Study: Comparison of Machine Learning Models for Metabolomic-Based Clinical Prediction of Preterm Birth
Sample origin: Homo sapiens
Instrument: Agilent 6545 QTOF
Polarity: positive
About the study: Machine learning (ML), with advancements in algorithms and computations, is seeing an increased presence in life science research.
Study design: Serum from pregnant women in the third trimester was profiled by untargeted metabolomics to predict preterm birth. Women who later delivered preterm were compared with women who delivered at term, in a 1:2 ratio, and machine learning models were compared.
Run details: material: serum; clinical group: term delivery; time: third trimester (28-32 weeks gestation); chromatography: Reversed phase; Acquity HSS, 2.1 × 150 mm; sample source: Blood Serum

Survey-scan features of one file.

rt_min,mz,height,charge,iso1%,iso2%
3.99,275.140,4.5e2,-,-,-
3.99,173.030,2.7e2,-,-,-
4.00,189.013,8.0e2,-,-,-
4.00,158.047,3.5e2,-,-,-
4.00,66.004,3.0e2,-,-,-
4.00,271.114,3.0e2,-,-,-
4.00,541.298,4.6e2,-,-,-
4.00,639.353,4.5e2,-,-,-
4.00,388.220,4.4e2,-,-,-
4.01,151.073,6.5e2,-,-,-
4.01,199.058,4.3e2,-,-,-
4.01,386.203,3.2e2,-,-,-
4.01,183.063,3.1e2,-,-,-
4.01,257.098,2.9e2,-,-,-
4.02,179.067,1.2e3,-,-,-
4.02,255.119,7.3e2,-,-,-
4.02,363.161,6.4e2,-,-,-
4.02,265.103,3.2e2,-,-,-
4.02,239.088,1.2e3,-,-,-
4.02,390.247,6.3e2,-,-,-
4.02,287.146,3.4e2,-,-,-
4.03,638.350,1.4e3,-,-,-
4.03,180.100,6.0e2,-,-,-
4.03,269.136,3.5e2,-,-,-
4.03,69.495,2.3e2,-,-,-
4.04,656.360,3.8e2,-,-,-
4.04,943.988,3.2e2,-,-,-
4.04,192.099,3.0e2,-,-,-
4.04,196.058,7.1e2,-,-,-
4.04,251.088,5.1e2,-,-,-
4.05,130.007,2.5e2,-,-,-
4.06,167.067,1.3e3,-,-,-
4.06,213.072,8.0e2,-,-,-
4.06,88.932,3.6e2,-,-,-
4.06,485.272,1.3e3,1,29,-
4.07,97.065,3.9e2,-,-,-
4.07,293.184,4.8e2,-,-,-
4.07,95.086,3.5e2,-,-,-
4.09,243.119,1.1e3,-,-,-
4.09,169.085,4.2e2,-,-,-
4.09,433.203,3.0e2,-,-,-
4.09,185.078,1.3e3,-,-,-
4.09,259.114,8.0e2,-,-,-
4.09,100.076,7.3e2,-,-,-
4.09,366.237,5.0e2,-,-,-
4.10,211.057,5.9e2,-,-,-
4.10,275.079,5.0e2,-,-,-
4.10,225.073,4.6e2,-,-,-
4.11,115.040,5.0e2,-,-,-
4.11,189.013,4.7e2,-,-,-
4.11,127.039,3.9e2,-,-,-
4.11,317.206,3.0e2,-,-,-
4.12,289.124,4.8e2,-,-,-
4.12,227.125,4.5e2,-,-,-
4.12,131.001,2.7e2,-,-,-
4.12,255.083,4.8e2,-,-,-
4.12,199.093,3.2e2,-,-,-
4.12,129.091,2.9e2,-,-,-
4.13,264.124,1.2e3,-,-,-
4.13,193.143,4.0e2,-,-,-
4.13,116.106,3.4e2,-,-,-
4.13,88.509,2.7e2,-,-,-
4.14,127.055,3.0e2,-,-,-
4.14,186.068,6.2e2,-,-,-
4.15,202.084,6.6e2,-,-,-
4.15,344.193,1.1e3,-,-,-
4.15,141.091,3.5e2,-,-,-
4.15,356.881,2.4e2,-,-,-
4.16,241.104,1.1e3,-,-,-
4.16,189.050,6.1e2,-,-,-
4.16,201.109,3.2e2,-,-,-
4.17,221.129,4.9e2,-,-,-
4.17,184.003,4.3e2,-,-,-
4.17,287.100,1.3e3,-,-,-
4.17,366.237,9.2e2,-,-,-
4.17,245.185,8.1e2,-,-,-
4.17,271.114,4.4e2,-,-,-
4.18,180.065,8.3e2,-,-,-
4.18,165.052,4.7e2,-,-,-
4.19,142.976,1.4e3,-,-,-
4.19,105.033,1.3e3,-,-,-
4.19,202.047,5.7e2,-,-,-
4.19,207.100,4.9e2,-,-,-
4.19,224.029,4.4e2,-,-,-
4.19,91.006,4.0e2,-,-,-
4.19,97.969,3.0e2,-,-,-
4.20,160.133,1.1e3,-,-,-
4.20,114.128,5.5e2,-,-,-
4.20,197.115,1.2e3,-,-,-
4.20,333.147,9.2e2,-,-,-
4.21,540.270,4.0e2,-,-,-
4.21,193.143,8.8e2,-,-,-
4.21,291.167,3.9e2,-,-,-
4.22,278.098,4.7e2,-,-,-
4.22,213.012,8.2e2,-,-,-
4.22,407.187,5.5e2,-,-,-
4.22,128.048,4.1e2,-,-,-
4.23,123.081,1.4e3,-,-,-
4.23,301.095,8.4e2,-,-,-
4.23,242.084,4.8e2,-,-,-
4.23,285.130,3.2e2,-,-,-
4.23,148.562,1.2e3,-,-,-
4.23,312.137,3.6e2,-,-,-
4.23,139.006,2.7e2,-,-,-
4.23,622.762,2.7e2,-,-,-
4.24,235.093,1.2e3,-,-,-
4.25,415.511,1.3e3,3,52,-
4.25,614.780,8.1e2,2,60,-
4.25,129.091,4.0e2,-,-,-
4.25,116.550,3.8e2,-,-,-
4.25,402.235,7.5e2,-,-,-
4.25,311.885,7.3e2,-,-,-
4.25,294.084,4.7e2,-,-,-
4.25,353.490,4.4e2,-,-,-
4.25,88.952,2.8e2,-,-,-
4.26,402.862,5.7e2,-,-,-
4.26,767.428,3.4e2,-,-,-
4.26,97.969,2.7e2,-,-,-
4.26,253.140,7.5e2,-,-,-
4.26,347.899,6.6e2,-,-,-
4.26,463.529,5.4e2,3,63,-
4.26,521.748,3.4e2,-,-,-
4.27,749.418,1.2e3,1,40,-
4.27,203.138,5.6e2,-,-,-
4.27,686.806,4.8e2,-,-,-
4.27,450.880,3.8e2,3,76,-
4.27,229.104,1.0e3,-,-,-
4.27,652.366,6.1e2,-,-,-
4.27,290.165,4.1e2,-,-,-
4.27,434.518,3.9e2,-,-,-
4.27,643.291,3.9e2,-,-,-
4.27,477.305,3.5e2,-,-,-
4.27,626.351,2.9e2,-,-,-
4.28,303.155,8.4e2,-,-,-
4.28,179.155,4.1e2,-,-,-
4.28,88.932,3.5e2,-,-,-
4.29,177.052,6.2e2,-,-,-
4.29,169.085,5.7e2,-,-,-
4.29,208.094,3.9e2,-,-,-
4.29,205.083,3.8e2,-,-,-
4.29,314.215,2.9e2,-,-,-
4.30,186.149,1.1e3,-,-,-
4.30,245.135,5.4e2,-,-,-
4.30,256.190,1.2e3,-,-,-
4.30,135.080,5.0e2,-,-,-
4.30,227.088,4.2e2,-,-,-
4.31,238.180,8.8e2,-,-,-
4.31,215.023,3.5e2,-,-,-
4.32,194.115,5.9e2,-,-,-
4.32,432.278,3.8e2,-,-,-
4.32,88.509,2.8e2,-,-,-
4.32,363.197,1.2e3,-,-,-
4.32,224.126,6.4e2,-,-,-
4.32,243.120,3.2e2,-,-,-
4.33,596.340,1.4e3,1,32,-
4.33,130.007,2.8e2,-,-,-
4.34,176.065,6.7e2,-,-,-
4.34,386.203,4.1e2,-,-,-
4.34,165.102,3.2e2,-,-,-
4.35,744.320,9.5e2,2,66,-
4.35,214.105,6.1e2,-,-,-
4.35,441.738,4.9e2,2,56,-
4.35,752.302,3.5e2,-,-,-
4.35,125.071,3.4e2,-,-,-
4.35,257.135,2.9e2,-,-,-
4.35,489.222,1.0e3,3,79,-
4.35,707.407,8.9e2,1,41,-
4.35,860.486,8.4e2,1,52,-
4.35,263.149,8.2e2,-,-,-
4.35,196.050,7.8e2,-,-,-
4.35,878.497,2.4e2,-,-,-
4.36,501.871,1.1e3,3,90,-
4.36,376.655,9.1e2,-,-,-
4.36,376.906,5.6e2,-,-,-
4.36,283.114,3.8e2,-,-,-
4.36,198.046,3.4e2,-,-,-
4.36,139.075,5.7e2,-,-,-
4.36,943.988,3.1e2,-,-,-
4.36,528.289,2.6e2,-,-,-
4.37,247.141,7.2e2,-,-,-
4.37,400.219,3.4e2,-,-,-
4.37,114.091,4.2e2,-,-,-
4.37,763.433,3.8e2,-,-,-
4.38,97.969,2.8e2,-,-,-
4.39,166.122,9.0e2,-,-,-
4.39,161.057,3.2e2,-,-,-
4.39,293.083,1.2e3,-,-,-
4.39,303.140,9.8e2,-,-,-
4.39,246.022,4.8e2,-,-,-
4.40,207.063,4.4e2,-,-,-
4.40,451.213,4.0e2,-,-,-
4.40,377.176,3.7e2,-,-,-
4.40,227.088,3.5e2,-,-,-
4.41,303.165,3.8e2,-,-,-
4.41,497.271,1.1e3,-,-,-
4.41,235.070,3.4e2,-,-,-
4.42,183.101,6.2e2,-,-,-
4.42,402.235,8.4e2,-,-,-
4.42,609.789,5.7e2,-,-,-
4.43,225.073,6.6e2,-,-,-
